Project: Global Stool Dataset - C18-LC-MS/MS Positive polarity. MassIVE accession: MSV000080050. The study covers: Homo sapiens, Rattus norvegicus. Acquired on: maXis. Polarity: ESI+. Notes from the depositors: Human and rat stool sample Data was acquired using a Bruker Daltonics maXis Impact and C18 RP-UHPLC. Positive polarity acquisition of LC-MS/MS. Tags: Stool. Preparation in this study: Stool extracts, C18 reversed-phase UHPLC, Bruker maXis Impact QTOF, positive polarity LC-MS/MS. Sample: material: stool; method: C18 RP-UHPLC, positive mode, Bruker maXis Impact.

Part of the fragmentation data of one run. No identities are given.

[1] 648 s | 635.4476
- 159.1096=89
- 165.1092=75
- 170.8375=85
- 180.0997=76
- 245.1518=77
- 263.1998=66
- 263.2321=70
- 285.0312=71
- 321.2333=999
- 322.2391=268
- 327.2216=80
- 335.1144=173
- 335.2229=103
- 337.2022=488
- 337.2648=135
- 338.2152=100
- 339.1735=95
- 339.2115=120
- 341.1998=149
- 355.2124=744
- 356.2165=136
- 373.2206=339
- 374.2238=112
- 435.2950=69
- 456.0485=75
- 492.2614=67
- 564.2704=78
- 635.4484=177

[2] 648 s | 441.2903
- 119.0814=83
- 135.1131=101
- 137.0887=70
- 140.0665=198
- 145.1044=91
- 147.0506=71
- 149.0951=107
- 149.1268=122
- 150.0928=87
- 165.0884=503
- 166.0854=79
- 171.0402=71
- 177.0134=78
- 192.0145=70
- 203.1784=74
- 204.0496=74
- 254.0990=79
- 268.0645=82
- 283.2354=82
- 285.0682=72
- 286.0760=74
- 299.0802=87
- 337.2026=80
- 355.2126=120
- 364.1544=87
- 371.1836=80
- 383.1542=79
- 441.2913=999

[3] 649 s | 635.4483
- 62.9205=89
- 131.0771=80
- 172.0816=82
- 175.0276=86
- 184.0699=128
- 235.1231=102
- 249.0859=78
- 313.2630=78
- 317.2228=81
- 319.1836=78
- 321.2350=999
- 322.2380=259
- 327.2267=114
- 334.2306=124
- 335.1158=124
- 335.2223=92
- 337.2005=560
- 337.2640=180
- 338.2012=140
- 339.2156=129
- 340.1932=159
- 341.2023=100
- 355.2082=989
- 356.2177=189
- 373.2175=384
- 409.2100=79
- 633.3813=99
- 635.4469=363

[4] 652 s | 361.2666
- 85.0610=125
- 98.9730=239
- 102.9704=100
- 121.0583=103
- 141.1335=124
- 147.1138=92
- 149.1398=92
- 159.1066=117
- 161.1298=101
- 167.1682=103
- 177.1208=116
- 186.1200=98
- 189.1186=127
- 190.1242=100
- 198.1240=103
- 199.1541=103
- 216.1085=103
- 244.0484=98
- 249.0295=98
- 265.0802=95
- 280.2327=104
- 313.7312=100
- 319.2115=100
- 322.2787=101
- 337.2096=98
- 347.1473=106
- 358.7383=103
- 361.2654=999

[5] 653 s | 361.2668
- 94.0648=30
- 95.0859=37
- 97.0630=29
- 98.9753=31
- 102.9694=29
- 133.8497=33
- 135.1178=80
- 155.0388=37
- 160.1124=32
- 164.9550=31
- 169.1204=35
- 177.1213=31
- 184.0100=30
- 189.0266=32
- 189.1214=88
- 190.1090=32
- 198.1279=37
- 199.1268=40
- 207.1304=30
- 224.0045=29
- 279.9996=34
- 285.1419=33
- 316.7802=34
- 319.1870=31
- 321.1717=38
- 336.2137=44
- 337.1628=34
- 361.2665=999

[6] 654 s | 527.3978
- 93.0677=47
- 98.9741=202
- 121.0992=33
- 135.1175=58
- 137.1293=52
- 168.1153=52
- 173.8225=35
- 177.1183=54
- 178.0869=34
- 180.1183=61
- 182.1059=33
- 189.1192=664
- 193.7674=37
- 198.1234=999
- 198.1614=68
- 199.1239=57
- 206.0847=34
- 207.1287=113
- 267.1249=36
- 286.1363=34
- 321.2710=53
- 358.2578=670
- 358.7582=329
- 359.2549=68
- 359.7546=59
- 360.2616=65
- 377.2290=225
- 493.3169=47

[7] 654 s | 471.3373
- 95.0816=17
- 125.0424=18
- 134.0637=19
- 145.0463=19
- 149.0960=26
- 153.0366=17
- 160.0390=74
- 165.1261=18
- 173.0553=31
- 175.1465=21
- 178.0448=56
- 195.0562=18
- 195.8899=20
- 196.0567=119
- 196.1821=18
- 205.1526=17
- 209.7908=18
- 225.1842=18
- 229.0395=18
- 265.1770=17
- 321.2727=96
- 322.2712=55
- 377.2421=26
- 379.2478=17
- 439.0769=18
- 439.1102=22
- 454.9156=22
- 471.3380=999

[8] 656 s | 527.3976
- 98.9737=310
- 109.1000=144
- 121.1030=139
- 137.1248=103
- 159.1114=129
- 171.0818=83
- 173.0791=84
- 177.1145=142
- 186.0894=92
- 189.1191=931
- 189.1879=89
- 197.1132=109
- 197.1833=129
- 198.1245=987
- 200.1212=174
- 207.1299=168
- 211.1463=79
- 219.1861=81
- 223.1724=151
- 225.1723=83
- 321.2592=92
- 327.1987=98
- 330.1743=83
- 358.2581=999
- 358.7570=448
- 359.2577=143
- 377.2297=345
- 378.2287=138

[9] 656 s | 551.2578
- 147.1090=34
- 377.2344=30
- 411.3482=37
- 423.2409=35
- 424.2448=41
- 435.2079=42
- 436.2104=27
- 449.1777=35
- 449.2167=28
- 450.2366=52
- 451.2403=60
- 452.2504=32
- 463.2061=28
- 480.2456=26
- 495.2653=92
- 496.2679=44
- 507.2159=38
- 508.2331=42
- 521.2203=32
- 522.2465=36
- 523.2614=473
- 523.3319=47
- 524.2677=166
- 525.2643=42
- 536.2312=72
- 549.2615=26
- 549.3760=27
- 551.2574=999

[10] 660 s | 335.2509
- 105.0692=92
- 108.0996=91
- 119.0807=97
- 121.0969=96
- 124.1108=96
- 133.0995=83
- 147.1151=133
- 149.0927=999
- 150.1028=146
- 161.1259=99
- 175.0279=87
- 184.9931=84
- 189.0735=96
- 189.1172=99
- 192.1030=100
- 193.1955=86
- 199.0018=100
- 207.1337=107
- 211.1726=102
- 217.0976=84
- 225.1578=121
- 233.1343=104
- 237.1120=104
- 237.1577=110
- 260.1617=89
- 265.0578=96
- 269.1967=84
- 335.2495=206

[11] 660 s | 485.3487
- 105.0687=120
- 109.0992=246
- 121.1044=119
- 133.1027=124
- 137.1449=122
- 144.0835=115
- 159.1082=110
- 164.0401=122
- 169.9685=124
- 176.0655=124
- 181.1125=122
- 182.9791=113
- 198.1167=135
- 206.8277=122
- 209.1124=115
- 234.0609=108
- 246.9669=117
- 258.1904=124
- 277.2198=128
- 282.0995=106
- 299.1804=124
- 310.1331=110
- 319.2562=186
- 321.2701=278
- 370.2408=122
- 432.3892=131
- 483.3389=556
- 485.3484=999

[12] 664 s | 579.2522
- 142.9333=44
- 161.1255=32
- 162.0225=30
- 281.2658=31
- 291.7324=32
- 403.1977=30
- 433.2089=55
- 447.2059=41
- 488.2268=30
- 489.2596=51
- 506.2329=60
- 507.1118=31
- 517.2547=37
- 535.1358=32
- 535.2630=999
- 536.2635=454
- 536.3703=63
- 537.2688=131
- 577.4092=46
- 579.2537=68

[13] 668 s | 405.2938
- 123.0778=50
- 151.0729=999
- 152.0764=124
- 177.0872=30
- 191.1034=148

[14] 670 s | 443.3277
- 107.0810=137
- 121.1019=115
- 122.0752=117
- 122.1060=117
- 125.1003=114
- 130.0936=137
- 133.1039=142
- 135.1138=168
- 165.0864=377
- 166.0496=117
- 167.0955=124
- 168.1231=114
- 177.0928=121
- 205.1186=173
- 216.0764=137
- 217.0417=115
- 226.0354=123
- 228.0901=117
- 237.1544=124
- 248.1552=115
- 260.0877=119
- 274.0613=137
- 299.2241=114
- 329.1686=123
- 341.1661=173
- 385.1862=180
- 438.0908=115
- 443.3255=999

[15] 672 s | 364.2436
- 96.0865=81
- 108.0438=178
- 110.0563=218
- 123.1098=95
- 136.0373=999
- 137.0425=171
- 138.0560=200
- 147.1152=80
- 151.1104=83
- 154.0448=170
- 165.0397=93
- 173.1344=79
- 174.9990=83
- 181.0163=88
- 206.9250=107
- 209.1991=81
- 220.0968=95
- 223.1581=87
- 239.0257=84
- 295.1372=84
- 304.1969=91
- 317.1644=115
- 320.2416=80
- 321.2432=81
- 325.2894=90
- 346.2332=279
- 349.2733=83
- 364.2413=411

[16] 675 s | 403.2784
- 97.0359=76
- 97.0594=67
- 99.9197=67
- 123.0759=127
- 129.0577=66
- 130.0622=65
- 133.9281=72
- 147.1129=62
- 151.0727=999
- 152.0769=169
- 161.0979=70
- 164.0760=66
- 165.0934=63
- 174.9508=65
- 175.0755=66
- 176.9795=69
- 177.0873=73
- 191.1051=188
- 195.0652=63
- 221.2028=63
- 246.0467=79
- 285.1628=85
- 297.2174=81
- 303.1786=84
- 317.1518=67
- 346.1638=68
- 387.2831=77
- 403.2776=212

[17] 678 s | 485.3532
- 95.0858=56
- 117.0694=57
- 121.0660=59
- 132.9892=51
- 133.1003=52
- 147.1096=53
- 189.1601=65
- 191.0220=51
- 191.1421=51
- 191.1759=52
- 197.1306=59
- 197.1798=85
- 213.0024=53
- 225.1342=54
- 231.0632=56
- 233.0192=63
- 233.1528=58
- 237.1090=58
- 253.1531=54
- 279.1696=61
- 303.1719=54
- 340.2570=67
- 363.3318=56
- 421.2202=60
- 423.3361=57
- 449.1611=64
- 469.3771=58
- 485.3529=999

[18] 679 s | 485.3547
- 126.0361=44
- 131.0479=47
- 135.0772=44
- 166.0909=87
- 177.1657=48
- 202.1578=47
- 203.1466=45
- 203.1794=44
- 209.1212=46
- 210.0305=44
- 215.0933=54
- 217.1886=59
- 229.1439=51
- 231.0982=54
- 239.0904=49
- 241.9481=47
- 285.0287=44
- 295.2365=46
- 301.2886=46
- 309.1436=49
- 326.9300=44
- 331.2359=52
- 333.1773=44
- 341.1669=59
- 411.2200=44
- 449.2495=54
- 482.3112=65
- 485.3535=999

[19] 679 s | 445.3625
- 119.0823=43
- 136.0713=56
- 137.0932=101
- 138.0964=52
- 149.0943=47
- 151.0721=44
- 165.0520=52
- 165.0882=999
- 166.0936=117
- 175.1126=40
- 177.0890=61
- 182.0784=43
- 189.0925=30
- 191.1003=34
- 203.1031=136
- 204.1040=49
- 205.1182=52
- 427.3542=30
- 443.3231=41

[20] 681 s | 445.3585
- 95.0877=39
- 136.0736=55
- 137.0932=91
- 140.8893=39
- 147.0417=65
- 149.0971=63
- 162.0630=60
- 162.1262=43
- 163.0732=51
- 165.0885=999
- 166.0927=148
- 175.0727=42
- 177.0882=90
- 179.0672=39
- 185.1312=46
- 189.0903=85
- 191.1042=86
- 191.2005=47
- 203.1028=128
- 204.1103=55
- 205.1180=66
- 215.1369=45
- 217.1200=54
- 235.1144=38
- 243.1885=42
- 271.2293=38
- 366.2131=43
- 443.3143=40

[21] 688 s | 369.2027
- 98.9721=85
- 113.9723=90
- 116.9712=88
- 144.9653=95
- 145.0180=102
- 149.1231=108
- 158.0145=87
- 164.1472=90
- 165.1010=93
- 174.9956=113
- 179.1811=110
- 184.9842=85
- 187.1462=122
- 191.1319=117
- 197.0618=87
- 230.0068=97
- 234.9956=87
- 285.1639=92
- 296.0943=88
- 307.2975=90
- 322.0602=105
- 328.2252=103
- 331.0870=113
- 341.0237=88
- 348.8909=95
- 351.2786=85
- 367.1487=107
- 369.2018=999

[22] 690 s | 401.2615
- 95.0897=99
- 99.0453=88
- 105.0607=73
- 107.0901=90
- 109.0988=66
- 112.9898=70
- 116.9239=65
- 121.1023=107
- 123.1187=69
- 125.0917=83
- 131.0820=66
- 132.0899=64
- 134.0181=80
- 135.1121=114
- 159.1235=64
- 160.9339=65
- 169.0113=68
- 186.9206=65
- 187.1408=70
- 201.1220=72
- 210.1862=68
- 252.9982=65
- 285.2503=91
- 339.2019=91
- 341.2544=110
- 342.1892=64
- 359.7187=73
- 401.2601=999

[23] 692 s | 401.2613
- 112.0577=67
- 137.0959=64
- 140.8992=67
- 146.0201=72
- 149.1284=66
- 151.9299=67
- 165.0906=64
- 173.0376=62
- 173.1309=78
- 177.1300=67
- 186.9747=69
- 187.0100=72
- 191.0987=69
- 191.1687=102
- 205.1815=64
- 231.2140=64
- 236.0814=66
- 243.2177=68
- 257.2299=121
- 258.2159=62
- 262.0760=62
- 267.0680=63
- 282.2798=66
- 305.2968=66
- 320.9764=67
- 341.2407=74
- 399.4083=94
- 401.2623=999

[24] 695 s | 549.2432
- 190.9969=52
- 204.1974=49
- 242.1146=52
- 273.8705=55
- 379.2754=52
- 384.0947=59
- 420.2369=77
- 421.2340=84
- 433.1993=63
- 434.2407=54
- 462.1722=76
- 475.2072=57
- 478.2172=70
- 479.2686=81
- 485.3621=50
- 493.2492=87
- 503.2419=66
- 505.2578=85
- 511.1010=52
- 520.2367=73
- 521.2475=442
- 522.2424=110
- 522.3443=50
- 523.2391=75
- 523.2688=69
- 525.4290=55
- 528.0929=93
- 549.2455=999

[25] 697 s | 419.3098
- 109.1010=44
- 137.0932=128
- 165.0885=999
- 166.0913=194

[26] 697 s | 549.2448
- 138.0449=86
- 138.9994=83
- 152.1482=97
- 196.8849=93
- 199.1814=83
- 247.0827=100
- 257.2524=83
- 274.2428=106
- 347.8890=84
- 361.0505=84
- 361.2923=87
- 423.2492=86
- 433.2062=87
- 449.2802=88
- 456.0835=87
- 461.2000=224
- 463.1977=107
- 464.2359=100
- 465.2646=96
- 478.2436=118
- 493.2422=120
- 495.2970=101
- 521.2533=235
- 522.2591=258
- 523.2689=134
- 524.2652=106
- 531.2841=134
- 549.2438=999

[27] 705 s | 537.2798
- 152.0280=16
- 159.1127=16
- 173.1305=21
- 191.0356=16
- 244.7822=16
- 326.0534=16
- 407.2091=18
- 421.2281=22
- 422.2387=49
- 423.2372=18
- 435.2315=24
- 436.2453=24
- 437.2632=118
- 438.2667=50
- 449.2278=42
- 463.2509=41
- 465.2950=21
- 466.2803=20
- 494.2558=19
- 508.2267=54
- 509.2832=365
- 510.2909=184
- 511.2880=34
- 513.3295=17
- 521.2456=21
- 522.2523=76
- 523.2592=44
- 537.2797=999

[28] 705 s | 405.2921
- 127.0041=879
- 129.0169=773
- 159.0932=826
- 161.1154=773
- 170.1319=946
- 171.1107=706
- 172.0585=999
- 174.1455=773
- 177.0798=852
- 184.0779=679
- 196.1214=839
- 233.0339=879
- 235.0626=893
- 243.0282=812
- 287.0557=812
- 289.2455=706
- 291.2232=852
- 291.3182=773
- 296.1112=826
- 302.1999=759
- 305.2345=759
- 315.6570=866
- 317.1934=932
- 318.1446=759
- 321.1404=946
- 335.1829=693
- 335.2375=826
- 365.1940=773

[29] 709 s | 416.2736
- 95.0877=202
- 108.0406=212
- 109.1016=219
- 136.0375=999
- 147.1122=166
- 149.0928=177
- 149.1290=170
- 152.0315=377
- 154.0483=260
- 157.0986=214
- 163.0557=177
- 165.0907=211
- 180.0272=272
- 204.0618=285
- 220.0934=180
- 222.0760=233
- 232.0891=464
- 236.0905=175
- 238.1749=178
- 250.1038=353
- 253.1872=267
- 258.1115=165
- 260.1189=241
- 263.2304=250
- 264.1225=173
- 274.1477=172
- 278.1455=187
- 380.2454=199

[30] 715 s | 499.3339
- 121.0643=43
- 134.9542=41
- 136.0788=46
- 149.0918=41
- 163.0720=47
- 187.0677=45
- 199.0921=91
- 217.0923=53
- 220.0162=44
- 230.0947=41
- 292.2424=45
- 300.1619=47
- 332.9493=47
- 357.2128=49
- 357.2691=44
- 375.2076=60
- 391.1560=44
- 408.0906=44
- 425.1505=47
- 440.3044=43
- 453.2024=42
- 461.0733=47
- 466.1021=44
- 480.3713=50
- 481.2649=50
- 483.3297=69
- 497.3534=74
- 499.3344=999

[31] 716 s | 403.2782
- 95.0878=42
- 120.0808=52
- 122.1063=60
- 127.0244=44
- 129.0848=51
- 143.0857=44
- 144.0861=45
- 146.9732=43
- 149.1475=42
- 154.0446=49
- 158.0172=49
- 159.0383=53
- 165.1267=51
- 214.0627=46
- 254.0428=44
- 271.0921=47
- 272.1011=63
- 286.9585=51
- 314.1618=44
- 315.0115=47
- 319.1883=54
- 328.2398=46
- 337.1991=64
- 343.2616=113
- 363.7945=46
- 365.1720=62
- 388.2950=43
- 403.2778=999

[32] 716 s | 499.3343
- 99.0078=68
- 146.9033=70
- 148.0853=73
- 151.1032=80
- 152.0331=63
- 168.0952=68
- 217.0892=65
- 225.9075=70
- 255.1624=67
- 264.2596=72
- 276.2779=66
- 283.0825=97
- 299.1019=73
- 312.1006=68
- 319.2557=68
- 320.1371=71
- 328.2002=68
- 347.2262=72
- 355.1155=81
- 356.2251=76
- 371.2366=65
- 378.8237=81
- 394.1295=83
- 401.1770=66
- 462.1363=65
- 463.5561=73
- 481.3116=75
- 499.3376=999

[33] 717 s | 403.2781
- 101.0714=51
- 111.9611=52
- 135.1134=58
- 144.9774=47
- 157.0491=51
- 161.0499=59
- 165.9988=55
- 176.1528=52
- 177.1700=55
- 189.1202=55
- 227.0172=48
- 231.1086=48
- 247.0673=61
- 255.0702=62
- 257.0614=60
- 259.0876=48
- 269.0895=52
- 291.2336=47
- 320.1903=48
- 331.1885=53
- 334.1680=58
- 337.2015=70
- 343.2514=144
- 356.1199=55
- 357.1597=47
- 383.2546=51
- 393.0960=47
- 403.2771=999

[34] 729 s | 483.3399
- 115.9652=300
- 137.1311=289
- 156.8625=328
- 156.9671=377
- 181.9431=344
- 190.0290=283
- 190.9068=305
- 192.9419=366
- 202.1665=283
- 203.0068=300
- 207.0312=311
- 209.0985=289
- 235.9720=322
- 251.1711=366
- 257.2816=289
- 258.9806=383
- 264.1078=316
- 265.0649=461
- 278.9441=305
- 290.8168=305
- 312.1148=350
- 344.8118=405
- 365.1418=300
- 445.2607=355
- 465.3308=311
- 466.2735=583
- 466.3372=505
- 483.3392=999

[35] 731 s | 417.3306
- 107.0849=77
- 121.0984=69
- 125.0933=52
- 131.0886=51
- 133.1022=44
- 135.1132=75
- 145.0986=85
- 146.9129=37
- 147.1151=156
- 149.1311=40
- 154.0507=41
- 157.0965=38
- 159.1145=160
- 160.1178=40
- 161.1297=999
- 162.1317=52
- 170.0154=39
- 173.1343=45
- 199.1492=56
- 213.1566=51
- 215.1789=39
- 255.2071=725
- 256.2144=105
- 257.2131=42
- 271.2066=41
- 273.2180=705
- 274.2226=173
- 417.3334=87

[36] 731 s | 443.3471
- 111.1130=63
- 121.1002=72
- 149.0933=999
- 150.0953=289
- 159.1123=83
- 161.1080=69
- 161.1283=92
- 165.0884=551
- 166.0924=98
- 189.1249=83
- 191.1039=89
- 193.1212=76
- 199.0694=65
- 203.1021=157
- 203.1309=62
- 205.1194=93
- 219.1279=139
- 231.1370=114
- 259.1723=65
- 261.8898=67
- 271.2393=63
- 273.1808=64
- 285.2607=78
- 286.2618=70
- 289.2087=66
- 289.2831=70
- 427.3514=118
- 441.3306=96

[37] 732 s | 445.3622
- 129.0735=119
- 137.0912=173
- 149.0927=537
- 150.0946=198
- 162.1010=131
- 163.1140=366
- 165.0526=184
- 165.0896=999
- 165.1394=119
- 166.0964=410
- 175.1099=135
- 177.0970=133
- 187.1436=163
- 189.1220=140
- 190.0919=145
- 191.1046=380
- 195.1124=133
- 203.1100=178
- 203.1408=171
- 205.1198=194
- 225.0866=147
- 232.1303=187
- 247.1633=131
- 280.1802=128
- 285.2268=121
- 339.0226=126
- 409.3318=131
- 429.3328=159

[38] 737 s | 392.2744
- 95.0839=30
- 108.0428=148
- 109.0465=31
- 109.1003=33
- 110.0598=93
- 123.1125=70
- 135.0326=32
- 136.0376=999
- 137.0412=75
- 138.0498=52
- 154.0474=114
- 164.0299=32
- 188.9971=31
- 206.0774=30
- 239.2313=46
- 348.2919=49
- 374.2623=244
- 375.2688=94
- 392.2739=639

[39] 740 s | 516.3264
- 92.9407=74
- 104.0485=130
- 106.0409=74
- 113.0088=63
- 132.0399=138
- 134.0592=393
- 135.0620=94
- 149.1277=71
- 153.0617=68
- 160.0365=999
- 161.0425=90
- 165.1649=62
- 178.0446=581
- 193.1902=68
- 196.0588=144
- 197.0783=62
- 199.1004=62
- 220.0836=64
- 231.0299=67
- 231.2899=62
- 238.0659=326
- 245.1681=78
- 299.2357=70
- 303.2722=65
- 374.2828=99
- 414.2928=67
- 437.8213=63
- 514.3082=79

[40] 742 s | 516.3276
- 106.0615=84
- 119.0853=95
- 124.0313=86
- 132.0453=107
- 134.0583=229
- 145.0995=107
- 155.0637=102
- 160.0380=999
- 161.0376=178
- 174.8205=95
- 175.0282=89
- 177.9647=101
- 178.0447=557
- 179.0501=204
- 180.0550=108
- 185.0340=86
- 198.1898=96
- 215.1741=105
- 237.8014=90
- 238.0676=229
- 299.1886=95
- 328.2326=92
- 338.0718=93
- 361.1416=99
- 374.2685=141
- 378.1315=92
- 459.2393=86
- 462.2260=92

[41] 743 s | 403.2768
- 102.9385=37
- 109.0653=124
- 113.0576=40
- 120.0790=71
- 131.0833=45
- 135.0777=45
- 137.0581=999
- 138.0612=176
- 139.0591=45
- 151.0755=64
- 161.1384=45
- 163.0739=242
- 177.0885=373
- 177.1305=44
- 178.0886=123
- 188.9810=37
- 191.1041=148
- 205.1195=46
- 224.0978=41
- 244.1953=42
- 252.1172=45
- 281.7832=39
- 335.2637=56
- 355.2356=43
- 360.2887=44
- 374.1841=39
- 401.2786=52
- 403.2817=75

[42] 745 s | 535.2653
- 95.0794=18
- 133.0696=19
- 180.1086=19
- 201.0208=20
- 247.1614=32
- 248.1687=21
- 268.9291=27
- 281.1720=28
- 283.1811=40
- 284.9554=20
- 298.9803=19
- 311.2147=147
- 312.1576=20
- 377.0616=26
- 447.2222=19
- 448.1851=19
- 460.9966=22
- 461.2187=32
- 462.2151=27
- 462.2485=24
- 463.2367=20
- 463.2761=45
- 464.2792=23
- 476.2598=38
- 477.2509=22
- 507.2663=41
- 508.2730=19
- 535.2645=999

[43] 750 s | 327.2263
- 96.9579=96
- 107.0836=83
- 122.9691=99
- 124.0879=155
- 126.9822=83
- 141.1217=101
- 146.1024=85
- 148.0768=82
- 152.1438=89
- 158.1200=102
- 160.0002=111
- 163.0139=92
- 166.0787=104
- 167.1075=116
- 168.9960=106
- 176.0452=101
- 178.1587=101
- 201.0070=97
- 202.8492=90
- 233.8912=99
- 237.1985=94
- 243.8761=94
- 283.3039=85
- 284.2918=92
- 289.2771=96
- 325.2081=149
- 325.3333=97
- 327.2237=999

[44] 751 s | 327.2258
- 108.9841=121
- 120.9821=111
- 130.0872=99
- 151.9547=104
- 153.9903=135
- 157.0143=126
- 169.1173=104
- 171.9310=114
- 190.0399=140
- 195.1070=125
- 202.8655=90
- 204.8746=92
- 206.1455=92
- 212.8633=93
- 215.8784=97
- 217.0248=90
- 228.8870=90
- 232.8484=111
- 233.8919=93
- 235.2428=109
- 241.2099=104
- 245.8660=104
- 251.1049=93
- 253.1343=97
- 253.2071=90
- 284.2811=95
- 325.2093=121
- 327.2264=999

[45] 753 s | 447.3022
- 109.1065=151
- 119.0809=144
- 121.0302=173
- 121.1111=149
- 124.1177=135
- 133.0993=137
- 135.0580=130
- 149.0944=156
- 151.0697=999
- 165.0967=277
- 167.0634=130
- 167.0839=142
- 178.0946=130
- 179.1306=142
- 183.0897=180
- 190.2125=133
- 191.1102=223
- 201.1192=168
- 207.0111=133
- 209.1501=133
- 250.1342=154
- 254.1061=140
- 263.2201=154
- 315.1843=199
- 347.0779=140
- 387.2775=175
- 388.2976=163
- 408.9178=149

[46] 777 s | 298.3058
- 95.0882=94
- 99.9396=83
- 102.0851=85
- 116.1047=192
- 117.9536=94
- 131.0867=123
- 135.0326=114
- 161.1333=86
- 162.8993=80
- 163.0338=82
- 169.1096=107
- 170.0777=89
- 171.1238=104
- 184.8881=86
- 189.8591=110
- 192.8755=166
- 196.0048=94
- 198.1003=98
- 202.8708=82
- 204.8973=110
- 210.8792=86
- 233.9007=100
- 256.2622=112
- 257.2281=109
- 272.8295=82
- 280.2968=153
- 282.0333=82
- 298.3057=999

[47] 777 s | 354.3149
- 69.9263=42
- 77.9600=42
- 93.0712=44
- 94.0691=42
- 98.9790=83
- 99.0612=38
- 104.1115=43
- 111.1046=39
- 119.0853=42
- 124.9997=268
- 125.0180=42
- 129.1074=38
- 136.0392=45
- 142.9360=42
- 146.0276=45
- 149.1330=40
- 166.0644=51
- 184.0704=999
- 184.1039=71
- 185.0739=72
- 192.1364=44
- 230.1402=42
- 256.2623=53
- 264.2654=399
- 264.7607=39
- 265.2094=39
- 265.2679=112
- 267.2862=40

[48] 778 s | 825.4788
- 115.0764=107
- 146.9833=114
- 149.0237=94
- 180.1030=94
- 206.0518=419
- 221.1467=93
- 256.2781=107
- 301.1542=93
- 303.9843=97
- 305.9769=999
- 306.9765=317
- 321.2371=94
- 322.2889=93
- 366.2173=105
- 385.1756=108
- 394.9112=103
- 423.3155=93
- 423.3732=96
- 521.2606=114
- 532.2964=97
- 537.3391=94
- 564.0420=96
- 565.4213=99
- 649.5204=96
- 727.5742=102
- 823.4466=97
- 823.5052=100
- 825.4751=338

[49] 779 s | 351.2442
- 48.9825=46
- 98.9868=42
- 107.0895=41
- 110.1004=49
- 116.1129=52
- 123.1122=47
- 124.9971=248
- 137.1217=41
- 149.1330=47
- 158.8954=42
- 160.9819=44
- 166.0588=42
- 180.8908=45
- 184.0715=999
- 185.0749=150
- 186.0742=45
- 194.0948=44
- 233.0710=55
- 254.9910=47
- 256.2558=42
- 262.2567=43
- 264.2650=688
- 265.2658=217
- 266.2709=47
- 309.1963=48
- 310.2492=44
- 310.3298=50
- 349.3443=42

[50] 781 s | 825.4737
- 104.1097=103
- 206.0524=140
- 206.0742=78
- 207.0283=81
- 219.0795=95
- 262.1410=102
- 281.2995=115
- 298.6895=100
- 299.0091=81
- 305.9771=999
- 306.0270=163
- 306.9435=135
- 306.9778=231
- 307.9701=164
- 324.9709=87
- 363.2450=78
- 369.2058=81
- 387.1245=79
- 389.7379=78
- 429.1722=78
- 510.1833=85
- 566.5280=85
- 648.4606=128
- 650.4516=83
- 650.6899=82
- 664.6417=86
- 795.0338=81
- 825.4738=136

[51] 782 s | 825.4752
- 104.1074=194
- 117.0960=135
- 146.9733=210
- 163.1100=123
- 184.0706=194
- 228.9052=140
- 234.0311=138
- 246.9270=146
- 288.9643=239
- 290.0141=154
- 290.9418=123
- 303.9861=206
- 305.9757=999
- 306.9863=629
- 355.2656=138
- 367.1616=127
- 413.2547=121
- 526.1874=127
- 540.4842=125
- 555.1882=119
- 561.5171=123
- 577.1136=123
- 648.4823=138
- 702.2350=135
- 707.5383=138
- 726.5403=160
- 794.2330=127
- 825.4771=311
